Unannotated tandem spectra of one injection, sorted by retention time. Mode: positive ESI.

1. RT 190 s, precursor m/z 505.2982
    70.0140 ... 9
    80.9853 ... 4
    83.0013 ... 3
    86.0491 ... 2
    96.0001 ... 3
    120.0415 ... 2
    141.0302 ... 7
    152.0733 ... 52
    153.0758 ... 4
    155.0479 ... 2
    161.0273 ... 4
    163.0076 ... 2
    180.0728 ... 35
    181.0759 ... 4
    183.1200 ... 6
    195.0596 ... 3
    209.1024 ... 11
    211.1186 ... 5
    231.1465 ... 2
    328.2076 ... 4
    360.2159 ... 5
    395.1798 ... 4
    406.2256 ... 13
    407.2284 ... 3
    502.2044 ... 3
    503.2082 ... 4
    503.2695 ... 3
    505.2986 ... 100

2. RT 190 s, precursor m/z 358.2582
    80.9853 ... 7
    86.0496 ... 100
    87.0530 ... 13
    110.0186 ... 11
    120.0408 ... 6
    132.0648 ... 7
    137.0231 ... 8
    150.0572 ... 6
    174.0593 ... 6
    188.0446 ... 6
    199.1538 ... 36
    200.0706 ... 8
    214.0621 ... 6
    244.0759 ... 6
    245.1642 ... 8
    282.0894 ... 7
    296.0775 ... 7
    296.1153 ... 8
    298.0915 ... 6
    310.1335 ... 9
    312.1063 ... 7
    338.0867 ... 6
    338.1249 ... 13
    340.1450 ... 8
    342.1199 ... 6
    342.1587 ... 6
    356.1041 ... 9
    356.1402 ... 36

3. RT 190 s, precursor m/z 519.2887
    83.9969 ... 6
    86.0491 ... 10
    101.0268 ... 7
    110.0294 ... 16
    120.0412 ... 100
    121.0450 ... 8
    136.0403 ... 6
    152.0740 ... 9
    163.0076 ... 13
    165.0705 ... 19
    180.0721 ... 7
    188.0439 ... 4
    195.0600 ... 6
    197.1001 ... 8
    209.1026 ... 4
    214.1296 ... 7
    227.0884 ... 6
    231.0896 ... 4
    242.1291 ... 4
    261.1040 ... 20
    262.1070 ... 6
    276.1168 ... 21
    277.1039 ... 5
    278.1313 ... 10
    389.1696 ... 6
    407.2221 ... 4
    516.1998 ... 10
    517.2197 ... 14

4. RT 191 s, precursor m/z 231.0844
    121.0374 ... 16
    134.0242 ... 14
    144.0457 ... 11
    146.0251 ... 12
    147.0314 ... 11
    148.0413 ... 13
    157.0325 ... 14
    160.0430 ... 21
    161.0353 ... 11
    167.0545 ... 12
    172.0457 ... 11
    173.0294 ... 17
    173.0529 ... 12
    174.0357 ... 14
    175.0461 ... 24
    186.0622 ... 19
    187.0538 ... 12
    188.0539 ... 29
    189.0637 ... 12
    195.0544 ... 14
    198.0425 ... 12
    199.0604 ... 11
    201.0297 ... 21
    213.0659 ... 11
    214.0610 ... 10
    215.0574 ... 46
    216.0585 ... 40
    231.0805 ... 100

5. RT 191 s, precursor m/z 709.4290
    70.0128 ... 12
    86.0498 ... 24
    110.0294 ... 20
    120.0413 ... 15
    136.0400 ... 14
    163.0078 ... 26
    177.0246 ... 12
    183.1197 ... 75
    184.0797 ... 47
    211.1192 ... 100
    212.1201 ... 14
    241.1072 ... 22
    269.1060 ... 41
    310.1964 ... 42
    343.1871 ... 17
    367.2247 ... 24
    368.1839 ... 36
    387.2152 ... 23
    400.2076 ... 15
    499.2794 ... 13
    550.3356 ... 26
    578.3254 ... 22
    691.4238 ... 14
    706.2841 ... 40
    706.3409 ... 44
    707.2684 ... 41
    707.3323 ... 39
    709.4283 ... 83

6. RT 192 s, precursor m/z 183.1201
    72.0304 ... 19
    97.0320 ... 3
    109.0352 ... 11
    111.0509 ... 5
    119.0202 ... 3
    123.0156 ... 5
    123.0530 ... 5
    124.0225 ... 4
    125.0309 ... 3
    135.0555 ... 3
    137.0345 ... 100
    138.0422 ... 15
    139.0512 ... 11
    151.0525 ... 23
    152.0608 ... 38
    153.0645 ... 8
    166.0802 ... 3
    181.1039 ... 10

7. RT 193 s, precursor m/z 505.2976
    70.0133 ... 11
    86.0491 ... 8
    120.0415 ... 14
    136.0377 ... 8
    137.0221 ... 8
    141.0302 ... 8
    147.0106 ... 27
    151.0412 ... 9
    152.0736 ... 58
    161.0286 ... 11
    163.0069 ... 15
    180.0725 ... 48
    181.0730 ... 12
    183.1223 ... 7
    189.0288 ... 9
    195.0613 ... 14
    209.1051 ... 11
    211.1204 ... 8
    281.1348 ... 7
    327.1490 ... 11
    345.1556 ... 29
    395.1825 ... 14
    406.2270 ... 17
    488.1641 ... 9
    502.2120 ... 18
    503.1866 ... 20
    503.2327 ... 21
    505.2984 ... 100

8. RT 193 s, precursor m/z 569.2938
    70.0140 ... 11
    80.9849 ... 9
    86.0500 ... 9
    110.0293 ... 13
    120.0408 ... 13
    136.0398 ... 12
    137.0226 ... 7
    152.0728 ... 37
    159.0575 ... 8
    163.0082 ... 14
    180.0734 ... 18
    183.1219 ... 7
    195.0601 ... 12
    202.0598 ... 7
    211.1177 ... 7
    216.0990 ... 13
    231.0912 ... 7
    233.1036 ... 9
    259.0880 ... 7
    263.1197 ... 8
    310.0994 ... 7
    313.1631 ... 7
    360.1808 ... 7
    456.2078 ... 13
    566.2154 ... 27
    567.2328 ... 29
    567.2758 ... 27
    569.2941 ... 100

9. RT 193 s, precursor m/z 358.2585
    86.0492 ... 100
    120.0415 ... 16
    137.0228 ... 19
    151.0464 ... 15
    162.0595 ... 16
    163.0916 ... 21
    164.0732 ... 14
    165.0319 ... 19
    174.0613 ... 26
    175.0597 ... 16
    176.0431 ... 26
    178.0574 ... 25
    190.0603 ... 23
    199.1518 ... 29
    216.0766 ... 19
    227.0699 ... 15
    270.0916 ... 15
    282.0950 ... 16
    283.0811 ... 16
    296.0810 ... 19
    296.1109 ... 14
    310.1074 ... 16
    312.1100 ... 14
    338.0997 ... 18
    338.1202 ... 20
    340.1089 ... 15
    356.1395 ... 70
    356.1749 ... 65

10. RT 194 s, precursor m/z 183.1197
    72.0296 ... 49
    95.0150 ... 6
    96.0231 ... 5
    109.0336 ... 13
    111.0134 ... 6
    111.0505 ... 9
    115.0126 ... 4
    123.0161 ... 29
    124.0215 ... 5
    125.0311 ... 4
    130.0266 ... 4
    136.0382 ... 3
    137.0341 ... 100
    138.0424 ... 52
    139.0501 ... 46
    141.0220 ... 11
    151.0535 ... 24
    152.0605 ... 43
    153.0664 ... 10
    156.0421 ... 4
    157.0193 ... 3
    166.0775 ... 6
    169.0214 ... 3
    181.1045 ... 14

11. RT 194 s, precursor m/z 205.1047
    91.0092 ... 35
    105.0268 ... 25
    108.0018 ... 41
    111.9980 ... 28
    118.0259 ... 58
    122.0197 ... 30
    126.0163 ... 100
    130.0278 ... 26
    132.0421 ... 46
    133.0173 ... 54
    136.0400 ... 34
    145.0408 ... 35
    146.0256 ... 65
    147.0293 ... 37
    147.0556 ... 48
    148.0398 ... 76
    158.0280 ... 26
    159.0590 ... 28
    160.0414 ... 88
    161.0466 ... 80
    162.0258 ... 25
    162.0577 ... 54
    163.0307 ... 40
    175.0628 ... 34
    176.0408 ... 36
    176.0782 ... 33
    203.0603 ... 35
    203.0927 ... 36

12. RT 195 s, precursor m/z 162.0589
    79.0046 ... 4
    91.0081 ... 12
    92.0048 ... 4
    92.9998 ... 3
    96.0009 ... 3
    104.0044 ... 4
    105.0269 ... 5
    106.0214 ... 9
    107.0300 ... 4
    117.0167 ... 16
    118.0220 ... 15
    119.0332 ... 8
    120.0414 ... 49
    131.0313 ... 4
    132.0344 ... 4
    133.0148 ... 5
    133.0433 ... 6
    134.0212 ... 12
    134.0603 ... 3
    142.0326 ... 3
    144.0445 ... 6
    145.0380 ... 5
    146.0281 ... 4
    146.0479 ... 7
    147.0327 ... 8
    159.0374 ... 4
    160.0465 ... 15
    162.0593 ... 100

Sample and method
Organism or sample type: Pseudomonas fluorescens
Instrument: impact HD
Extract: 50% methanol in water
Material: ground coffee culture extract
Time: day 4
Project: Paenibacillus and Pseudomonas | coffee culture | MS POS
